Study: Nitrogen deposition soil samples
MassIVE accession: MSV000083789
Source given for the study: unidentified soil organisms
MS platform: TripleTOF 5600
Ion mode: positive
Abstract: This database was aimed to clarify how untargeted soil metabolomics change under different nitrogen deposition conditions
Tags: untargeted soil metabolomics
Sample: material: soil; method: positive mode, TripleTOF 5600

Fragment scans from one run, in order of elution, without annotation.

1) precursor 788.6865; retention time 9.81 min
(360.323, 100)
(451.359, 13)
(451.380, 6)
(590.499, 4)
(590.538, 8)
(735.622, 5)
(752.583, 6)
(753.557, 5)
(753.591, 5)

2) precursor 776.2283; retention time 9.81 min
(267.001, 19)
(281.053, 44)
(338.340, 20)
(341.016, 46)
(355.069, 100)
(371.101, 70)
(429.087, 37)
(445.118, 40)
(503.107, 25)
(776.231, 30)

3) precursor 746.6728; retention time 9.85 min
(384.327, 40)
(401.352, 32)
(665.596, 100)
(683.608, 24)
(693.624, 13)
(701.611, 44)
(701.645, 9)
(746.672, 9)

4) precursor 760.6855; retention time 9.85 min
(334.305, 6)
(384.324, 28)
(401.352, 28)
(665.595, 100)
(666.580, 5)
(683.598, 21)
(701.612, 40)

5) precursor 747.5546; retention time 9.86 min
(384.331, 9)
(385.334, 17)
(401.359, 15)
(402.364, 6)
(666.602, 100)
(684.613, 16)
(702.593, 9)
(702.628, 22)
(702.671, 7)
(730.645, 6)

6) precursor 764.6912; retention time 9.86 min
(321.318, 6)
(335.254, 21)
(338.346, 37)
(423.363, 16)
(427.360, 100)
(429.320, 7)
(475.374, 6)
(729.584, 7)
(729.660, 15)
(752.614, 6)

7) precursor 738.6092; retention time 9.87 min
(245.185, 15)
(312.322, 22)
(384.329, 100)
(401.342, 24)
(665.573, 15)
(665.603, 18)
(693.559, 42)
(702.636, 12)
(703.546, 21)
(738.603, 87)

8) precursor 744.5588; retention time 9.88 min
(275.239, 27)
(386.344, 20)
(564.495, 90)
(667.617, 100)
(691.559, 20)
(708.601, 23)
(726.534, 21)
(726.569, 32)
(727.521, 23)
(744.552, 96)

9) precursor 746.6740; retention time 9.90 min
(355.299, 4)
(384.325, 31)
(401.350, 35)
(665.596, 100)
(683.611, 19)
(701.613, 53)
(746.677, 7)

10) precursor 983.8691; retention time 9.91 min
(384.330, 13)
(401.355, 30)
(665.563, 19)
(665.594, 61)
(683.616, 15)
(803.596, 4)
(947.885, 4)
(965.857, 29)
(965.917, 5)
(983.877, 100)

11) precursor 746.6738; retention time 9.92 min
(384.327, 30)
(401.354, 26)
(665.596, 100)
(683.602, 23)
(701.615, 48)
(711.636, 4)
(723.602, 37)
(729.652, 5)

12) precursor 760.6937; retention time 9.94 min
(355.306, 8)
(367.298, 5)
(384.327, 46)
(401.352, 32)
(665.592, 100)
(683.604, 25)
(701.624, 47)
(760.699, 5)

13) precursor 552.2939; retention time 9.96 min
(107.049, 31)
(133.065, 62)
(145.065, 42)
(147.081, 25)
(163.076, 100)
(307.146, 28)
(343.156, 25)
(517.250, 57)
(534.475, 30)
(552.290, 85)

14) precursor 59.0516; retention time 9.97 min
(41.042, 7)
(42.015, 17)
(43.021, 100)

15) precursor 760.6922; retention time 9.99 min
(384.329, 25)
(401.350, 22)
(665.595, 100)
(683.603, 26)
(701.618, 40)
(723.600, 54)
(760.685, 11)

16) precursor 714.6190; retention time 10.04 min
(381.387, 38)
(384.337, 72)
(386.348, 34)
(660.601, 81)
(678.596, 81)
(678.630, 100)
(679.528, 82)
(696.561, 78)
(696.602, 74)
(696.642, 78)

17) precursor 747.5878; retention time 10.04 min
(384.329, 19)
(385.328, 26)
(401.348, 14)
(402.355, 28)
(665.597, 4)
(666.601, 100)
(684.577, 7)
(684.606, 24)
(702.615, 41)
(702.650, 8)

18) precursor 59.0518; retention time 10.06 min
(42.012, 13)
(43.020, 100)
(53.004, 6)

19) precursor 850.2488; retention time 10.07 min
(267.002, 18)
(281.052, 27)
(341.020, 22)
(355.070, 100)
(371.099, 59)
(429.089, 35)
(445.120, 32)
(679.572, 76)
(815.201, 13)
(850.245, 33)

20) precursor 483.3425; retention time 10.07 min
(81.071, 47)
(109.104, 27)
(135.116, 30)
(237.224, 100)
(483.341, 57)

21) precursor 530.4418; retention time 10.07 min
(81.034, 8)
(95.088, 10)
(109.104, 9)
(119.081, 9)
(125.133, 5)
(133.088, 24)
(142.081, 5)
(495.455, 14)
(512.434, 100)
(513.382, 19)

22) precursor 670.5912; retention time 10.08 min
(105.070, 65)
(339.288, 11)
(357.363, 10)
(413.321, 9)
(533.390, 18)
(634.562, 8)
(634.588, 9)
(652.572, 18)
(653.435, 100)
(653.470, 14)

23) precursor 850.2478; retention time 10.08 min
(223.062, 10)
(267.003, 14)
(281.051, 26)
(341.016, 36)
(355.070, 100)
(371.100, 55)
(429.084, 35)
(445.117, 36)
(577.124, 9)
(850.251, 43)

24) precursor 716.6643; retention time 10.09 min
(358.310, 35)
(375.340, 18)
(384.326, 25)
(401.350, 17)
(639.577, 100)
(657.595, 31)
(679.570, 87)
(680.612, 6)
(699.602, 8)
(716.664, 11)

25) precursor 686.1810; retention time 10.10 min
(355.068, 33)
(355.364, 77)
(371.099, 31)
(381.388, 63)
(385.322, 30)
(386.339, 59)
(387.344, 37)
(668.589, 34)
(668.615, 100)
(669.622, 37)

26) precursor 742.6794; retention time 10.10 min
(384.329, 42)
(401.355, 23)
(665.598, 100)
(665.638, 8)
(683.597, 38)
(707.552, 9)
(707.582, 21)
(725.567, 10)
(725.596, 8)
(742.681, 12)

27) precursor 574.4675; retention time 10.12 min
(136.079, 5)
(137.064, 4)
(142.081, 8)
(154.087, 14)
(172.095, 11)
(506.393, 5)
(538.439, 50)
(556.400, 5)
(556.448, 100)
(556.488, 19)

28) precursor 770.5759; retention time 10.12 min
(280.268, 38)
(411.382, 15)
(542.483, 21)
(554.493, 28)
(572.498, 100)
(590.519, 53)
(734.548, 29)
(735.576, 50)
(735.644, 17)
(752.584, 15)

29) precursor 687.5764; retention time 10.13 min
(359.335, 31)
(386.339, 36)
(387.347, 41)
(403.361, 27)
(597.525, 100)
(615.531, 52)
(669.578, 46)
(669.618, 28)
(670.629, 53)
(687.578, 58)

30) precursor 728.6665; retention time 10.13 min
(355.301, 5)
(384.321, 45)
(397.341, 4)
(401.349, 30)
(665.592, 100)
(666.590, 4)
(683.602, 39)
(687.646, 7)

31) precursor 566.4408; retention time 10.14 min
(69.071, 2)
(81.073, 3)
(133.063, 5)
(145.066, 2)
(159.079, 3)
(237.149, 2)
(281.175, 7)
(530.477, 5)
(548.466, 21)
(566.444, 100)

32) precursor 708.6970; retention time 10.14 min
(364.358, 14)
(381.384, 34)
(645.622, 81)
(645.659, 14)
(663.631, 50)
(663.660, 20)
(690.583, 15)
(690.627, 10)
(705.560, 8)
(705.597, 100)

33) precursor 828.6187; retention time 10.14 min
(461.318, 42)
(461.339, 14)
(708.570, 12)
(708.601, 22)
(725.545, 14)
(743.520, 15)
(743.544, 15)
(761.555, 36)
(810.633, 11)
(828.614, 100)

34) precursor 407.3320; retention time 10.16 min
(69.073, 12)
(80.048, 7)
(81.070, 10)
(83.086, 5)
(83.095, 7)
(119.087, 6)
(121.068, 12)
(147.082, 7)
(173.097, 21)
(407.333, 100)

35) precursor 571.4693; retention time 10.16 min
(109.099, 5)
(411.368, 100)
(535.495, 13)
(553.437, 13)
(553.480, 23)
(571.467, 15)

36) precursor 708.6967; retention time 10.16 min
(231.174, 6)
(364.353, 20)
(381.379, 21)
(645.627, 100)
(663.591, 4)
(663.640, 27)

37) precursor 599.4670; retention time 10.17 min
(411.357, 100)
(563.569, 7)
(564.474, 9)
(599.470, 12)

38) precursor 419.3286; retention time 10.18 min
(46.069, 3)
(71.087, 2)
(111.051, 4)
(121.065, 2)
(129.051, 3)
(149.026, 9)
(153.053, 11)
(402.202, 3)
(402.210, 19)
(419.324, 100)

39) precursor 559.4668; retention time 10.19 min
(140.073, 7)
(158.079, 5)
(524.444, 29)
(524.511, 9)
(542.445, 100)
(559.465, 5)

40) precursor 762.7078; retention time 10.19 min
(121.065, 20)
(147.081, 5)
(161.097, 6)
(179.179, 5)
(263.275, 6)
(327.277, 4)
(397.345, 100)
(667.601, 10)
(703.620, 14)
(744.537, 6)

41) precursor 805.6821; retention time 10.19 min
(83.086, 12)
(121.065, 21)
(161.098, 5)
(269.191, 5)
(275.275, 6)
(325.255, 5)
(397.344, 94)
(409.346, 100)
(805.688, 17)

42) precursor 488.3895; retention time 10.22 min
(80.052, 100)
(83.088, 17)
(121.063, 6)
(409.340, 11)
(447.345, 8)

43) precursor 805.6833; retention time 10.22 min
(83.086, 13)
(121.067, 16)
(135.083, 7)
(187.114, 7)
(275.273, 14)
(313.253, 8)
(397.341, 52)
(397.360, 25)
(409.347, 100)
(805.675, 17)

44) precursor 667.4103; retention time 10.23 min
(382.392, 7)
(386.331, 10)
(401.362, 6)
(403.377, 9)
(599.398, 20)
(599.431, 100)
(621.409, 37)
(631.579, 8)
(649.650, 35)
(667.409, 19)

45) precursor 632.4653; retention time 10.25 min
(80.051, 68)
(85.098, 28)
(147.114, 37)
(155.012, 38)
(355.308, 57)
(587.473, 49)
(599.436, 99)
(614.493, 50)
(615.386, 100)
(615.453, 50)

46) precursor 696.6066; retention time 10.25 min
(619.611, 40)
(637.630, 31)
(660.576, 52)
(660.600, 21)
(660.613, 62)
(678.554, 40)
(678.590, 58)
(678.614, 100)
(678.646, 26)
(679.451, 32)

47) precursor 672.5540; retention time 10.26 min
(165.090, 15)
(282.280, 10)
(373.326, 12)
(402.359, 14)
(600.547, 14)
(609.484, 35)
(618.579, 10)
(636.593, 25)
(637.528, 15)
(654.594, 100)

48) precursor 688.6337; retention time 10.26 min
(372.326, 43)
(384.328, 23)
(386.332, 5)
(387.344, 5)
(389.352, 16)
(401.354, 16)
(653.550, 9)
(653.590, 100)
(671.602, 36)
(688.640, 29)

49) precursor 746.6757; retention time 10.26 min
(384.328, 35)
(401.354, 33)
(665.598, 100)
(683.607, 20)
(701.618, 48)
(746.677, 4)

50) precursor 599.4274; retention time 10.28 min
(563.562, 5)
(564.485, 2)
(581.549, 3)
(581.575, 10)
(599.428, 100)

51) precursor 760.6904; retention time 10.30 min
(384.325, 30)
(401.351, 36)
(480.365, 5)
(665.597, 100)
(666.571, 4)
(683.609, 26)
(701.618, 70)

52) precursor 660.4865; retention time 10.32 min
(163.072, 67)
(177.127, 70)
(181.121, 71)
(319.188, 70)
(429.378, 82)
(625.470, 99)
(625.490, 82)
(643.463, 67)
(643.491, 100)
(643.536, 100)

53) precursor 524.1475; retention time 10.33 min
(250.248, 34)
(262.251, 100)
(281.051, 45)
(282.063, 36)
(283.047, 83)
(411.369, 64)
(417.041, 58)
(488.449, 62)
(489.439, 45)
(506.474, 36)

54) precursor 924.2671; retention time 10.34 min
(281.053, 29)
(297.080, 12)
(341.019, 28)
(355.071, 93)
(371.100, 100)
(411.361, 19)
(429.089, 72)
(445.118, 35)
(889.226, 17)
(924.266, 100)

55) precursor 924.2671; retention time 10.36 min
(223.065, 12)
(266.998, 10)
(281.052, 25)
(341.020, 39)
(355.069, 100)
(371.100, 64)
(429.086, 67)
(445.119, 35)
(889.230, 23)
(924.261, 82)

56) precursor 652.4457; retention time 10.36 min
(327.077, 10)
(339.293, 13)
(439.200, 39)
(495.251, 34)
(495.270, 71)
(551.324, 75)
(607.391, 100)
(617.511, 51)
(634.653, 11)
(652.441, 57)

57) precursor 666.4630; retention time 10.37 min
(381.390, 17)
(382.390, 21)
(383.399, 18)
(385.332, 18)
(439.209, 15)
(495.267, 22)
(551.325, 14)
(607.377, 35)
(648.645, 100)
(666.467, 57)

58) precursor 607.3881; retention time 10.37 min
(327.077, 22)
(383.141, 35)
(439.200, 40)
(495.259, 100)
(551.323, 43)
(551.354, 10)
(589.453, 5)
(607.394, 37)

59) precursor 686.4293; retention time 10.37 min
(80.051, 19)
(385.330, 10)
(386.343, 27)
(387.347, 21)
(401.357, 8)
(402.356, 13)
(403.364, 7)
(404.374, 7)
(668.611, 100)
(669.626, 17)

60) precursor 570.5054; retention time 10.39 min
(163.076, 28)
(181.083, 47)
(250.252, 26)
(262.254, 26)
(517.478, 31)
(534.485, 100)
(552.467, 86)
(552.490, 48)
(552.516, 83)
(570.511, 58)
